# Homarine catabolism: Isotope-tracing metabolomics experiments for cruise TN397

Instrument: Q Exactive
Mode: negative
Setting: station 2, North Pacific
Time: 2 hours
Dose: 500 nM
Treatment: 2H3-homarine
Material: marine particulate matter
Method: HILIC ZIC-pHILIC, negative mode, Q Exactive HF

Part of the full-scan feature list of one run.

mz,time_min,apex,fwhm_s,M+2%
132.019,12.61,1.1e5,29,-
218.105,12.61,8.2e4,21,-
115.050,12.61,6.8e4,25,-
115.029,12.63,1.5e5,38,-
164.057,12.63,8.4e4,9,-
95.975,12.63,6.2e4,6,-
96.032,12.63,5.9e4,16,-
121.003,12.63,4.7e4,22,-
83.032,12.64,6.9e4,28,-
192.078,12.64,4.8e4,26,-
120.043,12.66,5.2e4,11,-
135.944,12.67,2.7e5,33,-
214.081,12.67,8.5e4,23,-
120.032,12.67,4.5e4,7,-
245.115,12.69,6.8e4,9,-
205.160,12.69,6.7e4,27,-
134.059,12.69,6.6e4,6,-
149.071,12.69,6.0e4,5,-
107.060,12.69,5.6e4,13,-
189.089,12.69,4.9e4,17,-
114.055,12.69,4.7e4,8,-
178.081,12.69,4.4e4,9,-
218.068,12.70,6.0e4,24,-
306.050,12.72,1.1e5,12,-
144.020,12.72,8.2e4,31,-
217.073,12.72,7.4e4,17,-
124.059,12.72,6.2e4,48,-
92.959,12.72,5.3e4,18,-
240.089,12.73,5.8e4,5,-
61.043,12.73,5.6e4,11,-
61.036,12.77,1.2e5,24,-
228.070,12.77,7.6e4,12,-
134.046,12.77,7.3e4,32,-
207.088,12.77,4.9e4,7,-
171.006,12.78,4.6e5,18,-
61.002,12.78,2.4e5,6,-
94.040,12.78,1.1e5,7,-
69.016,12.78,5.5e4,6,-
129.018,12.80,1.0e5,17,-
102.018,12.80,5.1e4,6,-
121.053,12.80,4.8e4,9,-
237.089,12.81,9.1e4,52,-
147.029,12.84,3.8e5,16,-
125.054,12.84,6.1e4,31,-
156.942,12.84,5.6e4,13,-
234.099,12.84,4.6e4,6,-
181.072,12.86,4.4e4,5,-
139.062,12.87,5.9e4,12,-
127.014,12.87,5.8e4,7,-
99.008,12.89,1.1e5,18,-
73.028,12.90,3.8e5,23,-
115.050,12.90,9.7e4,5,-
606.075,12.90,7.9e4,12,-
187.098,12.90,5.4e4,7,-
171.138,12.92,7.5e4,51,-
84.021,12.92,5.4e4,22,-
185.949,12.92,4.5e4,9,-
135.944,12.94,4.2e5,68,-
226.073,12.94,7.5e4,17,-
168.041,12.95,6.9e4,91,-
275.125,12.97,1.3e5,11,-
192.972,12.97,5.5e4,15,-
167.997,12.98,1.5e5,9,-
323.029,13.00,2.2e5,12,-
61.027,13.00,1.1e5,11,-
341.109,13.00,1.0e5,10,-
213.074,13.01,9.0e4,6,-
191.975,13.01,5.1e4,7,-
61.998,13.03,1.3e5,58,-
100.998,13.03,9.4e4,9,-
241.084,13.03,8.5e4,26,-
223.074,13.03,7.1e4,20,-
115.006,13.03,7.1e4,25,-
240.089,13.03,6.3e4,12,-
170.072,13.03,6.2e4,8,-
129.045,13.03,4.7e4,14,-
137.940,13.04,1.7e5,45,-
276.989,13.04,9.2e4,8,-
112.014,13.04,8.5e4,12,-
126.019,13.06,6.2e4,67,-
96.056,13.07,4.1e5,54,-
172.062,13.07,3.9e5,17,-
101.023,13.07,3.8e5,16,-
137.035,13.07,3.5e5,82,-
173.083,13.07,3.1e5,59,-
173.046,13.07,2.9e5,19,-
120.019,13.07,2.7e5,47,-
158.046,13.07,2.4e5,10,-
166.062,13.07,2.4e5,17,-
119.060,13.07,2.3e5,27,-
123.019,13.07,2.2e5,103,-
150.030,13.07,2.1e5,8,-
61.002,13.07,2.1e5,10,-
201.078,13.07,2.0e5,8,-
174.067,13.07,2.0e5,6,-
174.078,13.07,1.9e5,6,-
191.093,13.07,1.7e5,11,-
213.089,13.07,1.6e5,18,-
151.062,13.07,1.6e5,13,-
196.063,13.07,1.4e5,10,-
117.045,13.07,1.4e5,10,-
61.036,13.07,1.2e5,36,-
119.035,13.07,1.2e5,19,-
96.044,13.07,9.5e4,15,-
201.089,13.07,9.3e4,8,-
203.057,13.07,8.3e4,24,-
96.032,13.07,7.8e4,36,-
190.062,13.07,7.5e4,54,-
269.116,13.07,7.1e4,8,-
153.066,13.07,6.5e4,12,-
113.023,13.07,6.0e4,27,-
215.094,13.07,5.7e4,55,-
149.046,13.09,5.7e5,23,-
138.066,13.09,5.3e5,100,-
89.013,13.09,4.8e5,19,-
177.078,13.09,4.8e5,23,-
125.035,13.09,4.7e5,39,-
144.056,13.09,4.5e5,92,-
111.019,13.09,4.5e5,67,-
161.046,13.09,4.2e5,10,-
119.024,13.09,4.2e5,7,-
189.078,13.09,4.1e5,69,-
160.051,13.09,4.0e5,11,-
134.071,13.09,4.0e5,17,-
198.078,13.09,3.8e5,14,-
146.071,13.09,3.8e5,28,-
84.019,13.09,3.6e5,26,-
108.056,13.09,3.6e5,18,-
94.029,13.09,3.3e5,99,-
202.073,13.09,3.2e5,18,-
114.019,13.09,3.2e5,86,-
113.035,13.09,3.2e5,148,-
152.046,13.09,3.2e5,18,-
140.046,13.09,3.2e5,11,-
138.030,13.09,3.1e5,15,-
161.083,13.09,2.9e5,10,-
187.062,13.09,2.9e5,20,-
104.024,13.09,2.7e5,43,-
190.073,13.09,2.7e5,10,-
139.050,13.09,2.6e5,25,-
98.035,13.09,2.5e5,47,-
135.055,13.09,2.5e5,33,-
127.050,13.09,2.4e5,7,-
162.078,13.09,2.3e5,17,-
185.083,13.09,2.3e5,10,-
165.077,13.09,2.1e5,8,-
156.056,13.09,2.0e5,11,-
117.020,13.09,2.0e5,7,-
94.040,13.09,1.9e5,5,-
210.078,13.09,1.9e5,16,-
178.062,13.09,1.8e5,15,-
225.089,13.09,1.7e5,9,-
72.008,13.09,1.7e5,26,-
228.089,13.09,1.7e5,9,-
164.082,13.09,1.6e5,50,-
183.067,13.09,1.6e5,11,-
191.057,13.09,1.6e5,14,-
169.051,13.09,1.5e5,11,-
158.072,13.09,1.5e5,11,-
95.060,13.09,1.4e5,59,-
88.003,13.09,1.3e5,99,-
188.094,13.09,1.3e5,10,-
126.030,13.09,1.3e5,22,-
230.105,13.09,1.3e5,19,-
159.030,13.09,1.3e5,15,-
185.046,13.09,1.2e5,12,-
200.057,13.09,1.2e5,17,-
180.077,13.09,1.1e5,12,-
125.071,13.09,1.1e5,15,-
167.057,13.09,1.0e5,25,-
119.048,13.09,1.0e5,8,-
178.073,13.09,1.0e5,7,-
103.029,13.09,1.0e5,52,-
211.074,13.09,9.7e4,18,-
229.084,13.09,9.6e4,68,-
137.071,13.09,9.5e4,23,-
255.100,13.09,9.5e4,59,-
170.047,13.09,9.2e4,36,-
243.100,13.09,8.8e4,13,-
227.105,13.09,8.7e4,6,-
164.057,13.09,8.6e4,9,-
156.041,13.09,8.5e4,24,-
139.062,13.09,8.3e4,4,-
153.030,13.09,8.0e4,73,-
224.094,13.09,8.0e4,53,-
219.088,13.09,7.3e4,9,-
242.105,13.09,7.1e4,23,-
197.083,13.09,7.0e4,21,-
218.105,13.09,7.0e4,30,-
126.066,13.09,6.9e4,9,-
155.045,13.09,6.3e4,57,-
189.041,13.09,6.0e4,11,-
218.068,13.09,6.0e4,4,-
215.068,13.09,5.6e4,10,-
112.003,13.09,5.2e4,16,-
192.089,13.09,5.1e4,16,-
415.146,13.10,1.0e5,10,-
99.055,13.10,7.1e4,15,-
61.017,13.12,3.8e5,19,-
177.040,13.12,2.3e5,12,-
105.982,13.12,5.4e4,6,-
80.011,13.17,4.6e4,6,-
157.011,13.18,5.0e4,7,-
76.990,13.20,3.1e5,42,-
153.066,13.20,6.0e4,6,-
115.006,13.21,8.7e4,9,-
117.020,13.23,1.5e5,8,-
84.008,13.24,2.2e5,26,-
61.005,13.24,7.9e4,9,-
144.019,13.26,6.8e4,6,-
141.020,13.26,4.6e4,12,-
109.941,13.26,4.5e4,23,-
141.030,13.29,8.9e4,26,-
178.073,13.29,6.5e4,11,-
333.060,13.31,6.5e4,10,-
224.094,13.32,5.0e4,5,-
75.993,13.34,2.8e5,139,-
100.985,13.34,1.4e5,158,-
176.082,13.34,1.3e5,11,-
147.030,13.34,1.3e5,8,-
219.088,13.34,7.7e4,5,-
93.020,13.34,7.5e4,72,-
158.054,13.34,7.4e4,10,-
232.084,13.34,7.4e4,47,-
110.071,13.34,4.5e4,15,-
215.068,13.34,4.4e4,8,-
117.020,13.35,1.6e5,8,-
113.023,13.38,6.7e4,10,-
156.942,13.38,6.1e4,27,-
191.975,13.38,5.2e4,19,-
61.003,13.40,1.4e5,8,-
121.029,13.42,2.2e5,24,-
117.020,13.42,1.5e5,4,-
322.045,13.42,8.0e4,10,-
80.011,13.42,4.4e4,10,-
134.054,13.43,6.9e4,33,-
154.947,13.43,5.2e4,6,-
148.070,13.43,5.0e4,17,-
237.124,13.45,5.8e4,29,-
91.039,13.45,5.7e4,10,-
229.012,13.45,4.7e4,7,-
165.019,13.46,4.9e5,9,-
140.965,13.46,1.2e5,23,-
346.056,13.46,6.3e4,19,-
153.066,13.46,5.4e4,19,-
103.003,13.51,3.8e5,10,-
205.159,13.51,5.9e4,28,-
131.060,13.51,4.6e4,6,-
201.089,13.52,7.5e4,13,-
185.046,13.52,7.5e4,65,-
178.073,13.52,7.2e4,62,-
134.059,13.52,6.6e4,7,-
121.003,13.52,6.6e4,17,-
176.065,13.52,6.0e4,11,-
105.982,13.52,5.9e4,7,-
216.089,13.54,1.9e5,43,-
172.051,13.54,9.8e4,23,-
192.077,13.54,7.3e4,19,-
105.032,13.54,5.6e4,8,-
197.083,13.54,4.9e4,20,-
115.003,13.55,2.1e5,13,-
213.089,13.55,1.5e5,24,-
158.035,13.55,1.4e5,31,-
61.027,13.55,1.1e5,25,-
237.089,13.55,1.1e5,20,-
176.057,13.55,1.0e5,13,-
61.037,13.55,9.1e4,11,-
127.014,13.55,7.3e4,65,-
141.066,13.55,7.2e4,32,-
226.073,13.55,6.9e4,14,-
139.062,13.55,6.4e4,45,-
187.081,13.55,5.9e4,31,-
182.056,13.55,5.8e4,25,-
103.039,13.55,4.5e4,8,-
76.003,13.57,4.7e5,47,-
117.020,13.57,2.1e5,12,-
61.002,13.57,1.4e5,4,-
129.030,13.57,1.1e5,104,-
123.030,13.57,1.1e5,21,-
68.024,13.57,1.0e5,45,-
96.019,13.57,9.5e4,38,-
220.084,13.57,9.4e4,11,-
242.105,13.57,7.9e4,14,-
152.082,13.57,5.7e4,42,-
219.088,13.57,5.2e4,7,-
93.000,13.57,5.0e4,11,-
190.081,13.57,5.0e4,9,-
157.015,13.58,4.0e5,235,-
210.059,13.58,1.6e5,31,-
217.073,13.58,6.5e4,27,-
181.073,13.58,5.7e4,10,-
102.019,13.58,5.5e4,10,-
112.003,13.58,5.4e4,19,-
226.885,13.58,4.6e4,14,-
76.990,13.60,3.3e5,4,-
93.020,13.60,8.9e4,25,-
259.023,13.60,5.7e4,5,-
149.071,13.60,5.0e4,9,-
73.016,13.61,5.0e5,51,-
85.003,13.61,9.0e4,58,-
171.138,13.61,6.8e4,12,-
174.042,13.61,5.5e4,11,-
67.029,13.63,4.7e5,146,-
79.029,13.63,2.2e5,46,-
147.056,13.63,1.0e5,32,-
151.070,13.63,8.8e4,12,-
172.070,13.63,7.7e4,59,-
137.071,13.63,6.9e4,17,-
124.014,13.63,6.6e4,15,-
69.016,13.63,6.0e4,21,-
215.094,13.63,5.9e4,18,-
126.066,13.63,5.4e4,18,-
141.020,13.63,4.8e4,13,-
61.018,13.65,5.4e5,6,-
82.960,13.65,6.9e4,30,-
122.024,13.65,6.3e4,15,-
157.011,13.65,5.3e4,7,-
164.057,13.65,5.2e4,19,-
76.990,13.66,2.8e5,4,-
108.056,13.66,2.6e5,19,-
112.014,13.66,9.1e4,19,-
192.972,13.66,6.5e4,34,-
105.982,13.66,6.2e4,6,-
122.054,13.66,4.7e4,19,-
211.912,13.68,7.0e4,7,-
212.235,13.68,6.4e4,7,-
61.970,13.68,6.3e4,6,-
116.928,13.69,2.0e5,86,-
117.020,13.69,1.6e5,8,-
89.980,13.69,6.1e4,19,-
61.027,13.72,9.3e4,11,-
190.062,13.72,7.0e4,37,-
107.060,13.72,6.3e4,64,-
114.055,13.74,4.7e4,18,-
121.003,13.75,5.9e4,17,-
69.016,13.75,5.9e4,7,-
61.043,13.75,5.7e4,18,-
124.039,13.75,4.9e4,7,-
213.089,13.77,1.3e5,9,-
87.019,13.77,1.0e5,104,-
129.055,13.77,8.8e4,28,-
80.011,13.77,5.5e4,13,-
92.049,13.80,1.2e5,66,-
214.080,13.80,1.0e5,71,-
137.071,13.82,6.9e4,21,-
226.074,13.82,6.7e4,17,-
240.089,13.82,5.1e4,21,-
163.070,13.82,4.8e4,5,-
116.024,13.83,4.9e5,88,-
164.046,13.83,2.3e5,38,-
117.020,13.83,2.1e5,13,-
107.037,13.83,1.7e5,26,-
143.035,13.83,1.4e5,5,-
135.019,13.83,1.3e5,30,-
148.062,13.83,1.3e5,9,-
199.073,13.83,1.1e5,17,-
85.040,13.83,1.0e5,36,-
239.105,13.83,9.0e4,21,-
201.089,13.83,7.7e4,8,-
103.029,13.83,7.1e4,32,-
131.061,13.83,6.8e4,22,-
218.105,13.83,6.6e4,36,-
134.054,13.83,6.5e4,52,-
230.068,13.83,5.2e4,13,-
94.963,13.83,4.9e4,10,-
289.033,13.85,4.7e5,21,-
61.001,13.85,3.4e5,9,-
100.039,13.85,2.0e5,158,-
123.038,13.85,7.0e4,96,-
83.032,13.85,6.8e4,10,-
168.041,13.85,6.6e4,14,-
92.959,13.85,6.1e4,43,-
61.027,13.86,9.8e4,13,-
108.044,13.86,9.5e4,68,-
126.019,13.86,5.7e4,19,-
215.010,13.86,4.7e4,18,-
220.084,13.88,6.8e4,22,-
111.038,13.89,5.1e4,4,-
117.091,13.89,4.5e4,10,-
106.016,13.91,5.7e4,17,-
133.040,13.92,2.8e5,52,-
213.089,13.92,1.3e5,11,-
205.073,13.92,1.3e5,14,-
255.100,13.92,9.0e4,10,-
181.072,13.92,7.0e4,7,-
266.116,13.92,6.8e4,8,-
149.071,13.92,6.1e4,20,-
217.073,13.92,6.1e4,24,-
227.105,13.92,5.8e4,15,-
215.105,13.92,5.5e4,7,-
215.069,13.92,5.5e4,8,-
61.009,13.92,5.4e4,9,-
108.056,13.94,2.8e5,44,-
96.008,13.94,2.7e5,106,-
179.056,13.94,2.5e5,12,-
204.089,13.94,1.3e5,41,-
149.054,13.94,1.2e5,28,-
241.012,13.94,9.2e4,11,-
109.051,13.94,7.3e4,35,-
152.082,13.94,6.7e4,10,-
